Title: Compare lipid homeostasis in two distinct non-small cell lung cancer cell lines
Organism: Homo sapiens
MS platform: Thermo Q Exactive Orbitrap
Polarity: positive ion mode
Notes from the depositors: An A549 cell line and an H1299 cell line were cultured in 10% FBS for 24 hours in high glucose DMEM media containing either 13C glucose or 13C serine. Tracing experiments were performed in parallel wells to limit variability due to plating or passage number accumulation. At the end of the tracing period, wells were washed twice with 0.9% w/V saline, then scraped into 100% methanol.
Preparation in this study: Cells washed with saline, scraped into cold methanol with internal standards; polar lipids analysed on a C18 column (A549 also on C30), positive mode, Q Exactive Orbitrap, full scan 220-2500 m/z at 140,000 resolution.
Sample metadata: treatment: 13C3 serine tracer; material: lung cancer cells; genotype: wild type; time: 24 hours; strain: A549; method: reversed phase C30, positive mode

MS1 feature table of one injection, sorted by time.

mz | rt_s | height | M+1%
421.2846 | 909 | 3.4e5 | 25
798.5393 | 915 | 2.3e5 | 57
449.2936 | 920 | 4.4e5 | -
419.3306 | 920 | 3.8e5 | 42
377.2835 | 922 | 6.1e5 | 34
774.5643 | 922 | 5.5e5 | -
602.5142 | 922 | 2.8e5 | 46
267.1741 | 922 | 2.5e5 | 25
497.3987 | 923 | 4.8e5 | -
379.2994 | 923 | 4.2e5 | 39
498.4016 | 923 | 3.0e5 | -
395.2941 | 923 | 1.9e5 | -
574.4830 | 924 | 2.2e5 | 40
618.5301 | 926 | 2.6e5 | -
775.5676 | 926 | 2.6e5 | -
453.3572 | 927 | 2.2e5 | 27
470.4203 | 927 | 2.1e5 | -
463.3893 | 928 | 2.6e5 | -
850.2512 | 929 | 6.3e5 | 82
878.2832 | 929 | 6.2e5 | 79
834.6216 | 929 | 2.2e5 | -
740.5018 | 933 | 6.5e5 | 48
427.3781 | 934 | 5.1e5 | 28
673.5287 | 934 | 2.1e5 | -
574.3162 | 936 | 4.6e5 | -
787.5263 | 938 | 1.9e5 | -
383.3306 | 939 | 2.8e5 | -
566.5142 | 940 | 3.7e5 | 44
643.5773 | 940 | 2.9e5 | -
764.6774 | 940 | 2.3e5 | -
526.3163 | 940 | 2.1e5 | 36
466.2586 | 941 | 3.5e5 | -
763.6739 | 945 | 7.4e5 | -
457.4037 | 945 | 4.7e5 | -
562.5192 | 945 | 3.7e5 | 35
458.4069 | 945 | 2.4e5 | -
397.3463 | 945 | 2.1e5 | 37
498.4708 | 945 | 2.0e5 | -
367.3762 | 946 | 4.1e5 | -
392.2641 | 946 | 3.2e5 | -
512.3007 | 946 | 2.6e5 | -
719.6211 | 946 | 2.4e5 | -
667.6117 | 946 | 7.6e5 | -
722.4907 | 947 | 4.5e5 | 51
541.3354 | 947 | 4.0e5 | 27
460.3912 | 947 | 2.9e5 | -
641.3030 | 947 | 2.5e5 | -
737.5807 | 947 | 2.3e5 | 57
546.2852 | 947 | 1.8e5 | 37
492.4043 | 948 | 4.7e5 | -
808.6064 | 949 | 4.0e5 | -
381.3149 | 949 | 3.8e5 | -
726.6521 | 949 | 3.3e5 | -
668.6152 | 950 | 3.9e5 | 39
505.4497 | 950 | 3.8e5 | 35
932.5912 | 950 | 3.5e5 | 52
528.4180 | 950 | 2.1e5 | -
447.3464 | 951 | 2.2e5 | 37
794.5450 | 952 | 3.6e5 | 41
679.5759 | 952 | 3.5e5 | -
767.6762 | 952 | 3.1e5 | 62
851.6219 | 952 | 3.0e5 | -
809.6101 | 952 | 2.1e5 | -
727.6557 | 952 | 2.0e5 | -
507.3509 | 952 | 2.0e5 | -
715.6513 | 952 | 1.9e5 | -
664.6430 | 953 | 3.8e5 | -
835.5431 | 953 | 3.4e5 | -
816.5609 | 953 | 3.1e5 | -
985.8811 | 953 | 3.1e5 | -
713.6551 | 953 | 2.2e5 | -
632.5463 | 956 | 5.7e5 | 47
734.6672 | 956 | 5.4e5 | -
467.3729 | 956 | 4.6e5 | -
675.5441 | 956 | 4.6e5 | 47
792.7382 | 956 | 3.1e5 | -
836.5386 | 956 | 2.2e5 | 48
544.4572 | 957 | 4.0e5 | 29
834.5395 | 959 | 6.4e5 | -
385.3463 | 959 | 2.7e5 | 25
498.4708 | 959 | 1.9e5 | -
742.5169 | 959 | 1.9e5 | -
840.5716 | 959 | 5.2e5 | 43
839.5758 | 960 | 6.0e5 | -
798.5358 | 962 | 2.3e5 | -
797.5277 | 965 | 2.0e5 | -
800.5399 | 965 | 1.8e5 | -
582.5453 | 966 | 2.4e5 | -
767.6765 | 969 | 6.3e5 | 58
796.5228 | 969 | 4.3e5 | -
770.5089 | 969 | 3.2e5 | 54
851.6220 | 970 | 8.7e5 | -
808.6065 | 971 | 2.9e5 | 78
358.3100 | 971 | 1.8e5 | -
619.6123 | 972 | 4.1e5 | 37
590.4804 | 972 | 1.9e5 | 41
641.5877 | 972 | 4.0e5 | -
553.3897 | 972 | 2.2e5 | 39
896.6123 | 972 | 1.8e5 | -
682.6795 | 973 | 9.3e5 | -
852.6246 | 973 | 4.1e5 | -
719.5690 | 973 | 2.4e5 | -
725.4365 | 973 | 2.1e5 | -
212.2371 | 973 | 1.8e5 | -
520.4357 | 974 | 5.1e5 | 48
982.8909 | 974 | 2.7e5 | -
798.5675 | 975 | 2.0e5 | -
772.6922 | 975 | 1.8e5 | -
683.6847 | 976 | 3.8e5 | -
564.4292 | 978 | 5.0e5 | 48
862.6520 | 978 | 2.9e5 | -
569.3840 | 978 | 2.1e5 | -
761.2005 | 978 | 1.9e5 | -
952.3021 | 979 | 7.0e5 | 84
794.5453 | 979 | 2.7e5 | 55
802.5949 | 980 | 6.9e5 | 47
680.6389 | 980 | 2.9e5 | -
371.2043 | 980 | 2.1e5 | -
704.5222 | 982 | 6.3e5 | -
526.3164 | 982 | 1.8e5 | -
810.5405 | 983 | 3.5e5 | -
715.6536 | 985 | 7.8e5 | -
705.5904 | 985 | 5.5e5 | -
705.5249 | 985 | 3.1e5 | -
626.5911 | 985 | 2.8e5 | -
858.6203 | 985 | 2.7e5 | 52
727.6494 | 985 | 2.6e5 | -
760.5483 | 985 | 2.3e5 | -
811.5447 | 985 | 2.1e5 | -
734.5324 | 985 | 1.8e5 | -
646.6330 | 987 | 2.0e5 | -
513.5369 | 989 | 3.8e5 | 36
672.6119 | 989 | 3.4e5 | -
820.5248 | 989 | 2.8e5 | 46
730.5401 | 990 | 4.3e5 | -
231.0932 | 990 | 3.7e5 | -
710.6845 | 990 | 3.5e5 | -
822.5297 | 990 | 3.2e5 | 30
708.6966 | 990 | 3.1e5 | -
739.5977 | 990 | 2.7e5 | -
900.7113 | 990 | 2.6e5 | 50
706.5928 | 990 | 2.6e5 | -
652.4487 | 990 | 2.4e5 | 32
854.6462 | 990 | 2.2e5 | -
793.6924 | 990 | 2.1e5 | -
531.5476 | 990 | 2.1e5 | 37
517.2562 | 990 | 2.0e5 | -
741.6647 | 990 | 1.8e5 | -
717.5548 | 990 | 1.9e5 | -
719.6217 | 994 | 2.6e5 | -
623.3860 | 995 | 6.6e5 | 38
698.6494 | 995 | 3.4e5 | -
404.2357 | 995 | 1.8e5 | -
1268.8552 | 996 | 5.7e5 | 91
1240.8244 | 996 | 3.8e5 | 89
1314.8591 | 996 | 1.8e5 | 71
368.3885 | 996 | 8.0e5 | -
689.5590 | 996 | 4.6e5 | 47
575.3200 | 996 | 2.2e5 | -
541.3353 | 999 | 3.7e5 | -
617.4812 | 999 | 3.3e5 | 42
269.2473 | 1000 | 4.8e5 | 31
696.5231 | 1000 | 3.8e5 | 45
645.5124 | 1000 | 3.5e5 | 49
659.5268 | 1000 | 2.1e5 | 62
251.2368 | 1000 | 1.9e5 | -
780.4664 | 1000 | 1.8e5 | -
506.3476 | 1002 | 5.2e5 | -
692.5221 | 1002 | 4.4e5 | 47
432.2743 | 1002 | 2.7e5 | -
610.4270 | 1003 | 4.0e5 | 37
471.4197 | 1003 | 2.4e5 | -
411.3620 | 1003 | 1.9e5 | -
651.6403 | 1004 | 9.2e5 | 52
822.5298 | 1004 | 3.4e5 | 46
821.5286 | 1005 | 2.0e5 | -
565.3691 | 1005 | 1.9e5 | -
576.5354 | 1006 | 2.8e5 | -
484.2696 | 1006 | 1.9e5 | -
1085.9705 | 1006 | 1.8e5 | 77
526.5305 | 1007 | 2.0e5 | -
420.3471 | 1007 | 1.8e5 | -
574.3162 | 1008 | 5.3e5 | -
723.5436 | 1009 | 4.8e5 | 35
714.5758 | 1009 | 3.1e5 | -
1408.1754 | 1009 | 1.9e5 | 48
666.4660 | 1009 | 1.9e5 | -
692.5936 | 1010 | 4.8e5 | -
674.5852 | 1010 | 2.2e5 | -
638.4336 | 1010 | 2.2e5 | 52
383.3306 | 1010 | 2.1e5 | -
896.6516 | 1011 | 5.5e5 | -
513.5368 | 1011 | 4.8e5 | 44
531.5477 | 1011 | 3.2e5 | 50
718.5375 | 1011 | 3.2e5 | -
790.5936 | 1011 | 2.6e5 | -
385.3463 | 1011 | 2.0e5 | -
922.5258 | 1011 | 2.0e5 | -
764.6780 | 1012 | 2.7e5 | -
327.0778 | 1012 | 2.6e5 | -
624.4176 | 1012 | 2.5e5 | -
732.5593 | 1012 | 2.3e5 | -
1268.8546 | 1013 | 5.9e5 | 76
481.4725 | 1013 | 3.3e5 | -
546.2847 | 1013 | 2.0e5 | -
1240.8247 | 1014 | 7.4e5 | 91
1199.7746 | 1014 | 4.2e5 | 81
924.5228 | 1014 | 1.8e5 | -
1215.7478 | 1014 | 4.4e5 | 89
766.5138 | 1015 | 2.1e5 | -
1221.8318 | 1015 | 1.9e5 | -
809.5700 | 1017 | 1.9e5 | -
805.4922 | 1018 | 3.7e5 | -
614.4846 | 1018 | 1.8e5 | -
1026.3211 | 1019 | 5.4e5 | 94
403.3122 | 1019 | 4.5e5 | -
999.2891 | 1020 | 8.4e5 | 73
998.2890 | 1020 | 6.9e5 | -
822.5316 | 1020 | 3.8e5 | -
420.2954 | 1020 | 2.1e5 | -
664.4565 | 1020 | 2.0e5 | -
786.5561 | 1020 | 2.0e5 | -
478.3164 | 1020 | 1.9e5 | -
1044.9264 | 1021 | 6.5e5 | 63
828.5057 | 1021 | 3.9e5 | 45
808.5694 | 1021 | 2.1e5 | -
820.5257 | 1021 | 4.2e5 | -
814.7757 | 1021 | 2.5e5 | -
493.4729 | 1021 | 2.1e5 | -
1021.8528 | 1021 | 1.8e5 | -
979.9003 | 1022 | 3.0e5 | 75
784.5491 | 1022 | 2.8e5 | -
846.6524 | 1022 | 1.9e5 | -
800.7426 | 1023 | 2.1e5 | -
392.2639 | 1024 | 2.8e5 | -
740.5768 | 1024 | 1.9e5 | -
371.0540 | 1025 | 5.2e5 | 24
842.5865 | 1025 | 4.8e5 | 43
389.0644 | 1025 | 3.8e5 | -
705.6322 | 1025 | 3.2e5 | -
672.5265 | 1025 | 2.2e5 | -
715.6905 | 1025 | 1.8e5 | -
776.7441 | 1025 | 1.8e5 | -
363.2525 | 1025 | 1.8e5 | -
708.5119 | 1026 | 7.7e5 | 63
646.2572 | 1026 | 3.3e5 | -
225.1959 | 1026 | 2.1e5 | -
649.6571 | 1026 | 2.1e5 | -
834.2204 | 1026 | 1.9e5 | -
226.2527 | 1026 | 9.4e5 | 16
407.2831 | 1026 | 7.6e5 | -
271.2200 | 1026 | 4.1e5 | -
329.1591 | 1026 | 2.8e5 | -
725.7316 | 1026 | 1.9e5 | -
669.3341 | 1027 | 4.3e5 | -
800.5446 | 1027 | 3.2e5 | -
725.6883 | 1027 | 2.8e5 | -
1006.8588 | 1027 | 2.8e5 | -
725.6092 | 1028 | 5.0e5 | -
609.5921 | 1028 | 2.9e5 | -
502.2922 | 1029 | 8.4e5 | -
798.5392 | 1029 | 5.1e5 | -
739.5719 | 1029 | 4.5e5 | -
403.3679 | 1030 | 4.0e5 | -
283.2629 | 1030 | 1.9e5 | -
269.2105 | 1030 | 1.9e5 | -
1393.2269 | 1031 | 5.3e5 | -
246.9817 | 1031 | 2.3e5 | -
300.8907 | 1031 | 2.0e5 | -
740.5226 | 1032 | 2.7e5 | -
1370.2422 | 1032 | 9.0e5 | 103
725.5578 | 1032 | 7.9e5 | 59
829.5722 | 1032 | 7.1e5 | -
401.3522 | 1032 | 5.2e5 | -
1392.2227 | 1033 | 6.4e5 | -
464.3351 | 1033 | 4.4e5 | -
775.7407 | 1035 | 8.6e5 | 60
463.3319 | 1035 | 7.4e5 | -
773.6925 | 1035 | 3.2e5 | -
385.3291 | 1036 | 7.6e5 | -
727.5640 | 1036 | 4.1e5 | -
799.5435 | 1036 | 3.4e5 | -
690.6393 | 1036 | 3.1e5 | -
799.7382 | 1037 | 4.9e5 | -
728.5188 | 1037 | 9.0e5 | 44
772.6907 | 1037 | 5.4e5 | -
800.7226 | 1037 | 3.3e5 | -
864.6697 | 1037 | 3.3e5 | -
238.0861 | 1038 | 1.8e5 | -
846.6526 | 1039 | 2.0e5 | -
609.5925 | 1042 | 6.4e5 | 48
804.4913 | 1043 | 4.6e5 | -
341.3043 | 1043 | 2.6e5 | -
781.6916 | 1043 | 2.2e5 | -
756.6981 | 1043 | 8.2e5 | 54
853.5920 | 1043 | 6.4e5 | -
632.4812 | 1043 | 3.9e5 | -
283.2630 | 1043 | 3.5e5 | -
754.5353 | 1044 | 7.8e5 | -
711.6400 | 1044 | 7.4e5 | 50
804.6099 | 1044 | 4.8e5 | 55
592.4594 | 1044 | 1.8e5 | -
700.5726 | 1045 | 4.8e5 | -
722.5541 | 1045 | 3.4e5 | -
810.5417 | 1045 | 3.3e5 | 50
816.5068 | 1046 | 2.4e5 | -
715.6909 | 1047 | 2.2e5 | -
367.3760 | 1047 | 2.1e5 | -
740.5773 | 1047 | 1.9e5 | -
783.5729 | 1049 | 3.0e5 | -
691.6710 | 1049 | 2.7e5 | 60
865.6700 | 1049 | 2.2e5 | -
762.5629 | 1050 | 2.6e5 | -
610.1839 | 1051 | 7.5e5 | 58
755.5412 | 1051 | 6.4e5 | 46
854.5879 | 1051 | 4.9e5 | -
645.6284 | 1051 | 4.6e5 | -
782.5694 | 1051 | 3.6e5 | -
522.5970 | 1052 | 6.2e5 | 52
757.5497 | 1052 | 3.4e5 | -
382.3161 | 1052 | 2.3e5 | -
1044.9259 | 1053 | 7.0e5 | 52
876.6835 | 1053 | 2.1e5 | -
1072.3088 | 1054 | 7.7e5 | 89
1100.3382 | 1054 | 4.6e5 | 108
253.0777 | 1054 | 2.1e5 | -
1021.8506 | 1054 | 1.9e5 | -
979.9011 | 1055 | 2.9e5 | 63
420.2956 | 1055 | 1.9e5 | -
392.2639 | 1055 | 2.5e5 | -
436.3418 | 1056 | 3.3e5 | -
750.6897 | 1056 | 2.4e5 | -
509.5043 | 1057 | 3.5e5 | -
789.7210 | 1058 | 2.9e5 | -
646.6321 | 1058 | 2.3e5 | -
744.6632 | 1059 | 8.6e5 | -
728.5755 | 1059 | 3.5e5 | -
710.6857 | 1059 | 2.5e5 | -
238.0862 | 1059 | 1.9e5 | -
672.5263 | 1059 | 1.8e5 | -
895.6478 | 1060 | 8.0e5 | 65
727.7132 | 1060 | 4.8e5 | -
811.7043 | 1060 | 4.2e5 | 48
791.7338 | 1060 | 2.9e5 | -
1012.9388 | 1060 | 1.8e5 | -
763.6750 | 1061 | 7.8e5 | -
729.5808 | 1061 | 5.3e5 | -
878.6050 | 1061 | 3.8e5 | 57
735.5625 | 1061 | 3.6e5 | -
767.5417 | 1061 | 3.4e5 | -
768.5477 | 1061 | 3.2e5 | -
463.3894 | 1061 | 3.0e5 | -
709.6065 | 1062 | 7.7e5 | -
727.5722 | 1062 | 5.8e5 | -
625.5522 | 1062 | 4.6e5 | 41
578.5225 | 1062 | 4.0e5 | 43
529.5322 | 1062 | 3.9e5 | 53
887.5648 | 1062 | 3.7e5 | 56
450.2845 | 1062 | 3.6e5 | -
1371.2467 | 1062 | 2.8e5 | -
1043.9518 | 1062 | 2.7e5 | -
575.3203 | 1062 | 2.6e5 | -
512.5309 | 1062 | 2.6e5 | -
680.6395 | 1062 | 2.5e5 | -
526.3168 | 1062 | 2.4e5 | -
771.5145 | 1062 | 2.4e5 | -
575.5856 | 1062 | 2.3e5 | -
690.5063 | 1063 | 9.1e5 | -
759.6738 | 1063 | 6.3e5 | -
367.3355 | 1063 | 5.6e5 | -
820.5611 | 1063 | 5.4e5 | -
466.2589 | 1063 | 4.9e5 | -
385.3463 | 1063 | 4.3e5 | -
692.5158 | 1063 | 3.4e5 | -
848.5554 | 1063 | 3.4e5 | -
478.3167 | 1063 | 3.3e5 | -
383.3304 | 1063 | 3.1e5 | -
524.5043 | 1063 | 2.7e5 | -
397.3464 | 1063 | 2.6e5 | -
438.2276 | 1063 | 2.3e5 | -
386.1962 | 1063 | 1.8e5 | -
754.7385 | 1063 | 1.8e5 | -
697.6454 | 1064 | 7.7e5 | 49
684.5412 | 1064 | 5.9e5 | -
538.5194 | 1064 | 3.3e5 | 48
776.7145 | 1064 | 3.2e5 | -
836.5555 | 1064 | 3.0e5 | -
967.8791 | 1064 | 2.9e5 | -
651.5669 | 1064 | 2.7e5 | -
860.5581 | 1064 | 2.6e5 | 65
760.5776 | 1065 | 8.9e5 | 22
718.5306 | 1065 | 7.2e5 | 43
766.5399 | 1065 | 7.0e5 | -
603.5347 | 1065 | 4.4e5 | 56
1031.9423 | 1065 | 4.0e5 | -
740.5229 | 1065 | 4.0e5 | 43
968.8830 | 1065 | 3.6e5 | -
822.5629 | 1065 | 3.1e5 | -
493.4585 | 1065 | 3.1e5 | -
909.5473 | 1065 | 2.9e5 | 54
